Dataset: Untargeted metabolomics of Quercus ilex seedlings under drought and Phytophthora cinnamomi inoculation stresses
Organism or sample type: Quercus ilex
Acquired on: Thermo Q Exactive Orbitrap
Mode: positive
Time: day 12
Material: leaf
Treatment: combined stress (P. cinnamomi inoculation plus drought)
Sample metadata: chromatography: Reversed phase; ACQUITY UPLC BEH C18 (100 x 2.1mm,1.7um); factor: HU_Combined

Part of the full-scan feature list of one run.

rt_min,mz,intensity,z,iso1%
5.74,303.0493,3.7e6,1,17
5.75,601.1177,1.4e7,1,33
5.75,435.0915,1.3e7,1,21
5.75,433.2060,6.7e6,1,24
5.75,623.0996,2.8e6,1,30
5.75,457.0732,2.7e6,1,20
5.75,328.2589,1.2e7,1,17
5.75,468.2431,6.9e6,1,23
5.75,415.1955,4.8e6,1,21
5.75,397.1849,2.3e6,1,27
5.75,245.0854,2.0e6,2,22
5.76,360.2550,6.8e6,2,38
5.76,571.1987,6.3e6,1,29
5.76,697.5210,5.8e6,1,41
5.76,129.0543,3.2e6,-,-
5.77,247.1300,5.1e6,1,13
5.78,431.1881,4.0e6,1,19
5.78,426.2324,2.2e6,1,20
5.78,313.1980,1.9e6,1,17
5.78,577.2246,1.4e6,1,33
5.78,431.1669,5.3e6,1,21
5.79,233.1144,3.7e6,1,14
5.79,191.1037,2.1e6,-,-
5.79,391.1744,1.7e6,1,22
5.79,207.1014,1.4e6,-,-
5.79,193.1585,8.5e6,1,14
5.79,209.1144,8.1e6,1,11
5.79,355.1721,6.7e6,1,17
5.79,251.1612,4.3e6,1,12
5.79,621.2720,1.7e6,1,32
5.79,561.1569,1.5e6,1,32
5.80,627.2402,1.1e7,1,33
5.80,477.1935,2.1e6,1,20
5.80,272.2215,2.1e6,1,16
5.80,503.2089,3.3e6,-,-
5.81,429.1724,6.8e6,1,18
5.81,169.1220,4.8e6,-,-
5.81,389.1797,1.8e6,1,21
5.81,424.2169,1.6e6,-,-
5.82,489.2303,3.3e6,1,24
5.82,137.1322,2.8e6,1,14
5.82,471.1829,2.7e6,1,22
5.83,401.2866,3.6e6,1,22
5.83,134.9962,5.1e6,-,-
5.83,449.1773,5.1e6,1,25
5.84,437.1223,3.2e6,1,27
5.84,321.1303,1.6e6,1,18
5.84,415.1954,4.3e6,1,24
5.84,468.2431,4.1e6,-,-
5.84,547.2351,3.2e6,1,25
5.84,579.2192,2.9e6,1,38
5.84,397.1849,2.3e6,1,23
5.84,245.0854,2.2e6,2,22
5.85,497.1620,9.5e6,1,22
5.85,263.1249,5.2e6,1,15
5.85,241.1430,4.0e6,1,14
5.85,593.1643,1.7e6,1,34
5.86,249.1117,1.1e7,1,15
5.86,191.1426,7.2e6,1,14
5.86,409.1826,3.7e6,1,20
5.86,173.1321,2.5e6,1,14
5.86,443.1668,2.3e6,1,24
5.86,267.1223,1.9e6,1,14
5.86,185.1144,9.1e6,1,8
5.86,133.1009,3.6e6,1,11
5.86,163.1325,3.0e6,-,-
5.86,406.2428,3.0e6,1,20
5.86,238.1409,1.7e6,-,-
5.87,471.0889,2.4e6,1,22
5.87,177.0880,1.6e6,-,-
5.87,216.1590,5.6e6,1,11
5.87,449.1070,3.6e6,1,23
5.87,233.0780,1.8e6,-,-
5.88,196.0026,6.1e6,-,-
5.88,114.0911,2.3e6,-,-
5.88,304.1168,1.5e6,-,-
5.89,302.6904,6.1e6,2,33
5.89,611.4844,4.0e6,1,37
5.89,583.4533,3.7e6,1,35
5.89,586.3057,1.8e6,1,30
5.89,631.1282,9.2e6,1,32
5.89,209.1144,8.0e6,1,11
5.89,569.2795,4.8e6,1,28
5.89,151.1114,3.7e6,1,12
5.89,653.1101,2.7e6,1,30
5.89,211.0961,2.6e6,1,12
5.89,294.7081,2.3e6,2,41
5.89,396.3089,1.5e6,2,46
5.90,435.2218,3.3e6,1,23
5.91,591.2613,8.4e6,1,28
5.91,219.1012,6.6e6,1,15
5.91,461.8559,2.1e6,2,48
5.91,561.2509,4.1e6,1,24
5.91,181.0827,2.0e6,-,-
5.93,275.0910,1.1e7,1,17
5.93,231.1351,3.0e6,1,15
5.93,459.1253,2.9e6,1,23
5.93,207.1001,1.4e6,-,-
5.93,149.0958,8.3e6,1,12
5.93,627.2401,6.7e6,1,31
5.93,449.0706,4.4e6,1,20
5.93,299.1484,4.0e6,1,15
5.93,135.0801,2.3e6,-,-
5.93,165.0754,2.2e6,-,-
5.94,321.1304,1.1e7,1,15
5.94,401.2867,3.4e6,1,21
5.94,129.0543,3.0e6,-,-
5.94,413.1775,1.6e6,1,18
5.95,451.1566,3.0e6,1,21
5.95,229.0855,2.8e6,1,17
5.95,547.2143,1.5e6,1,31
5.95,291.1258,1.5e6,-,-
5.96,447.1829,8.4e6,1,21
5.96,399.2710,4.1e6,1,21
5.96,95.0853,2.8e6,-,-
5.96,107.0853,5.9e6,1,10
5.96,93.0697,1.5e6,-,-
5.97,375.1432,3.7e6,1,23
5.97,593.2193,1.9e6,1,28
5.97,595.2137,6.8e6,1,32
5.97,347.1483,4.4e6,1,22
5.97,345.1326,4.3e6,1,21
5.97,327.1585,2.1e6,1,22
5.97,175.1478,2.0e6,1,16
5.97,205.1431,1.9e6,-,-
5.97,247.1300,1.8e6,1,15
5.98,191.1427,1.1e7,1,15
5.98,371.2058,9.8e6,1,20
5.98,133.1009,8.4e6,1,10
5.98,137.0958,4.9e6,1,9
5.98,507.1125,3.3e6,1,27
5.98,211.1689,2.4e6,1,17
5.98,461.1774,1.8e6,1,27
5.98,385.1623,1.7e6,1,25
5.98,457.2036,1.2e7,1,22
5.98,403.1567,2.1e6,1,22
5.98,337.2091,1.9e6,-,-
5.99,147.1165,1.4e6,-,-
5.99,524.2482,1.2e7,1,30
5.99,481.1672,1.2e7,1,23
5.99,227.1637,1.0e7,1,16
5.99,477.2111,9.8e6,1,29
5.99,249.1457,8.6e6,1,16
5.99,193.0493,4.5e6,1,11
5.99,227.1266,3.9e6,1,14
5.99,221.1169,2.3e6,1,13
5.99,476.2118,2.3e6,-,-
5.99,343.1534,2.2e6,1,26
5.99,168.1016,2.0e6,-,-
5.99,249.1092,1.9e6,-,-
5.99,441.1901,1.9e6,1,25
5.99,181.0856,1.5e6,-,-
6.00,459.2007,2.9e6,1,27
6.00,345.1690,2.8e6,1,22
6.00,471.0890,8.1e6,1,23
6.00,171.1488,6.8e6,1,10
6.00,511.1777,5.9e6,1,25
6.00,287.0544,5.7e6,1,16
6.01,205.0832,3.8e6,1,10
6.01,165.0907,2.5e6,-,-
6.01,433.2061,1.6e6,-,-
6.01,415.1953,1.5e6,-,-
6.02,517.2247,1.4e7,1,25
6.02,163.0750,8.4e6,1,11
6.02,211.0961,4.6e6,1,12
6.02,340.2589,4.4e6,2,36
6.02,131.0489,4.1e6,1,10
6.02,325.1277,3.5e6,1,18
6.02,377.1588,3.4e6,1,24
6.02,167.0700,2.0e6,-,-
6.02,615.1335,1.7e6,1,36
6.03,558.2537,3.1e6,1,31
6.03,495.2427,2.5e6,1,24
6.03,512.2691,1.6e6,1,25
6.03,607.2350,1.5e6,1,34
6.03,416.7971,1.1e7,2,46
6.03,810.6050,2.8e6,1,47
6.04,431.1669,2.2e6,1,24
6.04,507.2196,1.5e6,1,25
6.04,136.0213,2.3e6,-,-
6.04,411.1982,1.9e6,1,24
6.04,585.1228,1.8e6,1,28
6.05,211.1689,9.8e6,1,14
6.05,251.1613,5.1e6,-,-
6.05,319.1511,1.4e6,-,-
6.05,371.1672,1.4e6,-,-
6.06,539.2689,4.8e6,1,27
6.06,556.2955,2.6e6,1,29
6.06,279.1587,2.0e6,1,20
6.06,289.1117,1.8e6,2,27
6.06,487.2140,2.9e6,-,-
6.07,225.1481,4.6e6,1,15
6.07,427.1931,2.7e6,1,20
6.07,479.1176,1.4e7,1,23
6.07,361.1639,7.3e6,1,22
6.07,501.0994,6.8e6,1,26
6.07,413.1563,3.2e6,1,24
6.07,317.0649,2.9e6,1,18
6.08,509.1281,3.5e6,1,26
6.08,531.1100,1.8e6,1,26
